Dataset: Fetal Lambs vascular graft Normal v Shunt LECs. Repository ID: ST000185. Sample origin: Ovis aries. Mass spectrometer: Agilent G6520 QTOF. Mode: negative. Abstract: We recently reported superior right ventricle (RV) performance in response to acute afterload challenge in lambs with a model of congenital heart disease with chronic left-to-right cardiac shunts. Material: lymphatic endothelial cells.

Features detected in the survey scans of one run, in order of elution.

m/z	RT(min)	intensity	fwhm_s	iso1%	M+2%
826.934	10.54	1.5e3	17	-	-
1134.971	10.54	1.5e3	14	-	-
852.929	10.54	1.3e3	7	-	-
912.951	10.56	4.2e3	22	-	-
680.957	10.56	4.2e3	22	-	-
668.960	10.56	3.1e3	21	-	-
736.946	10.56	2.2e3	25	-	-
850.964	10.56	1.9e3	17	-	-
758.960	10.56	1.9e3	26	-	-
561.985	10.56	1.8e3	10	-	-
683.972	10.56	1.7e3	21	-	-
99.006	10.56	1.5e3	19	-	-
244.966	10.56	1.4e3	20	-	-
502.937	10.56	1.4e3	12	-	-
794.943	10.56	1.4e3	12	-	-
784.006	10.56	1.4e3	11	-	-
886.924	10.56	1.3e3	14	-	-
1031.948	10.56	1.3e3	5	-	-
628.967	10.58	4.5e3	22	-	-
739.992	10.58	2.1e3	21	-	-
1008.964	10.58	2.1e3	25	-	-
842.945	10.58	2.1e3	8	-	-
1066.995	10.58	1.9e3	18	-	-
774.936	10.58	1.8e3	13	-	-
691.969	10.58	1.5e3	10	-	-
990.921	10.58	1.5e3	18	-	-
932.956	10.58	1.5e3	23	-	-
804.938	10.58	1.5e3	18	-	-
683.966	10.58	1.5e3	21	-	-
702.974	10.58	1.5e3	6	-	-
1090.950	10.58	1.4e3	21	-	-
1028.942	10.58	1.4e3	20	-	-
620.979	10.58	1.4e3	9	-	-
569.242	10.58	1.3e3	8	-	-
306.026	10.59	4.7e3	23	-	-
778.981	10.59	4.5e3	20	-	-
762.960	10.59	4.4e3	23	-	-
903.000	10.59	4.1e3	21	-	-
860.969	10.59	3.1e3	23	-	-
1052.987	10.59	2.8e3	15	-	-
157.123	10.59	2.4e3	30	-	-
697.981	10.59	1.7e3	11	-	-
845.956	10.59	1.6e3	21	-	-
316.983	10.59	1.6e3	26	-	-
615.982	10.59	1.6e3	12	-	-
886.937	10.59	1.4e3	9	-	-
307.022	10.59	1.4e3	15	-	-
808.944	10.59	1.3e3	15	-	-
374.018	10.61	3.8e3	8	-	-
797.026	10.61	3.8e3	13	-	-
816.935	10.61	3.4e3	16	-	-
652.929	10.61	2.6e3	12	-	-
248.995	10.61	2.5e3	16	-	-
135.030	10.61	2.3e3	26	-	-
586.960	10.61	2.3e3	22	-	-
850.984	10.61	2.0e3	6	-	-
658.976	10.61	1.8e3	7	-	-
924.937	10.61	1.7e3	22	68	-
928.953	10.61	1.6e3	6	-	-
847.968	10.61	1.5e3	8	-	-
789.941	10.61	1.4e3	20	75	-
780.954	10.61	1.3e3	16	-	-
823.941	10.61	1.3e3	13	-	-
276.993	10.63	4.9e3	28	-	-
783.012	10.63	4.7e3	14	-	-
734.934	10.63	3.1e3	18	-	-
984.998	10.63	3.1e3	23	-	-
1038.967	10.63	2.7e3	22	-	-
856.948	10.63	2.3e3	26	-	-
480.988	10.63	2.2e3	26	-	-
942.955	10.63	2.2e3	23	-	-
286.973	10.63	2.2e3	23	-	-
176.985	10.63	2.0e3	29	-	-
1062.934	10.63	1.9e3	25	-	-
760.938	10.63	1.8e3	14	-	-
354.962	10.63	1.6e3	19	-	-
908.931	10.63	1.5e3	8	-	-
624.933	10.63	1.4e3	15	-	-
903.979	10.63	1.4e3	12	-	-
992.932	10.63	1.4e3	16	-	-
775.934	10.63	1.4e3	9	-	-
968.966	10.63	1.3e3	25	-	-
1100.934	10.63	1.3e3	6	-	-
707.951	10.63	1.3e3	12	-	-
792.968	10.64	4.5e3	24	-	-
764.971	10.64	4.5e3	21	41	-
221.022	10.64	4.4e3	26	-	-
970.985	10.64	4.2e3	21	-	-
382.958	10.64	3.2e3	14	-	-
802.941	10.64	3.2e3	12	-	-
576.999	10.64	3.2e3	19	-	-
720.943	10.64	2.9e3	20	-	-
464.960	10.64	2.7e3	28	-	-
952.935	10.64	2.3e3	20	51	-
754.969	10.64	2.0e3	11	64	-
116.071	10.64	2.0e3	31	-	-
690.971	10.64	2.0e3	8	-	-
681.953	10.64	1.8e3	12	-	-
772.945	10.64	1.7e3	7	-	-
1020.935	10.64	1.5e3	11	69	-
976.909	10.64	1.4e3	10	-	-
756.943	10.64	1.4e3	11	-	-
784.955	10.64	1.3e3	15	-	-
143.021	10.66	3.8e3	24	-	-
846.966	10.66	2.9e3	24	-	-
207.068	10.66	2.8e3	26	-	-
706.959	10.66	2.3e3	16	-	-
638.940	10.66	2.0e3	17	-	-
936.921	10.66	1.9e3	12	60	-
1024.945	10.66	1.9e3	26	-	-
1034.951	10.66	1.8e3	10	-	-
1018.921	10.66	1.8e3	12	50	-
763.957	10.66	1.8e3	25	-	-
562.982	10.66	1.7e3	20	-	-
1086.916	10.66	1.6e3	10	-	-
910.929	10.66	1.5e3	18	-	-
722.940	10.66	1.5e3	15	-	-
875.962	10.66	1.5e3	8	-	-
667.945	10.66	1.4e3	15	-	-
828.930	10.66	1.4e3	11	-	-
204.974	10.66	1.3e3	16	-	-
787.931	10.66	1.3e3	13	-	-
181.009	10.68	4.5e3	27	-	-
591.006	10.68	4.1e3	21	-	-
518.966	10.68	3.6e3	16	-	-
450.978	10.68	3.5e3	18	-	-
1030.005	10.68	2.7e3	28	-	-
832.954	10.68	2.1e3	25	-	-
516.954	10.68	1.8e3	17	-	-
749.949	10.68	1.6e3	6	-	-
1006.941	10.68	1.5e3	25	-	-
871.942	10.68	1.4e3	21	-	-
176.094	10.78	1.7e3	6	-	-
802.941	10.86	4.3e3	38	-	-
374.015	10.86	3.7e3	35	-	-
970.985	10.86	3.6e3	27	-	-
797.027	10.86	3.2e3	11	-	-
994.950	10.86	2.5e3	27	-	-
952.934	10.86	2.3e3	34	-	-
749.946	10.86	1.7e3	34	-	-
845.958	10.86	1.5e3	4	-	-
762.959	10.88	4.5e3	37	-	-
778.979	10.88	4.3e3	34	-	-
792.967	10.88	4.2e3	36	-	-
783.011	10.88	4.0e3	12	-	-
912.951	10.88	3.8e3	34	-	-
860.969	10.88	3.1e3	35	-	-
958.968	10.88	2.4e3	14	-	-
118.970	10.88	2.1e3	24	-	-
346.019	10.88	2.1e3	47	-	-
942.955	10.88	2.0e3	32	-	-
922.921	10.88	1.9e3	10	-	-
760.936	10.88	1.8e3	12	-	-
1024.947	10.88	1.8e3	15	-	-
60.017	10.88	1.7e3	48	-	-
950.920	10.88	1.5e3	33	-	-
157.012	10.88	1.5e3	26	-	-
244.966	10.88	1.5e3	58	-	-
978.954	10.88	1.4e3	12	-	-
814.927	10.88	1.4e3	12	-	-
830.948	10.89	4.9e3	39	31	44
116.972	10.89	4.7e3	37	-	-
1010.026	10.89	4.5e3	40	-	-
984.998	10.89	2.7e3	22	-	-
160.841	10.89	2.4e3	26	-	-
725.981	10.89	2.1e3	24	-	-
828.940	10.89	1.8e3	4	-	-
855.964	10.89	1.8e3	16	-	-
780.000	10.89	1.8e3	17	-	-
868.921	10.89	1.7e3	33	-	-
1076.946	10.89	1.7e3	13	-	-
1048.936	10.89	1.6e3	6	-	-
821.990	10.89	1.6e3	11	-	-
1010.994	10.89	1.5e3	10	-	-
798.927	10.89	1.5e3	13	-	-
1006.932	10.89	1.4e3	22	-	-
913.943	10.89	1.3e3	29	-	-
702.964	10.89	1.3e3	10	-	-
171.027	10.91	4.7e3	26	-	-
680.957	10.91	4.7e3	40	-	-
687.001	10.91	4.6e3	30	-	-
552.035	10.91	4.0e3	27	-	-
898.937	10.91	3.1e3	20	-	-
926.961	10.91	3.0e3	29	-	-
739.989	10.91	1.8e3	16	-	-
772.933	10.91	1.7e3	8	-	-
444.982	10.91	1.6e3	27	-	-
804.931	10.91	1.6e3	34	-	-
746.927	10.91	1.6e3	7	-	-
1066.988	10.91	1.4e3	10	-	-
691.969	10.91	1.4e3	11	-	-
884.942	10.93	3.1e3	37	-	-
856.938	10.93	2.5e3	37	-	-
162.839	10.93	2.4e3	22	-	-
672.979	10.93	2.1e3	27	-	-
938.934	10.93	2.0e3	23	-	-
928.955	10.93	1.7e3	12	-	-
789.944	10.93	1.5e3	29	-	-
280.975	10.93	1.5e3	7	-	-
715.948	10.93	1.5e3	12	-	-
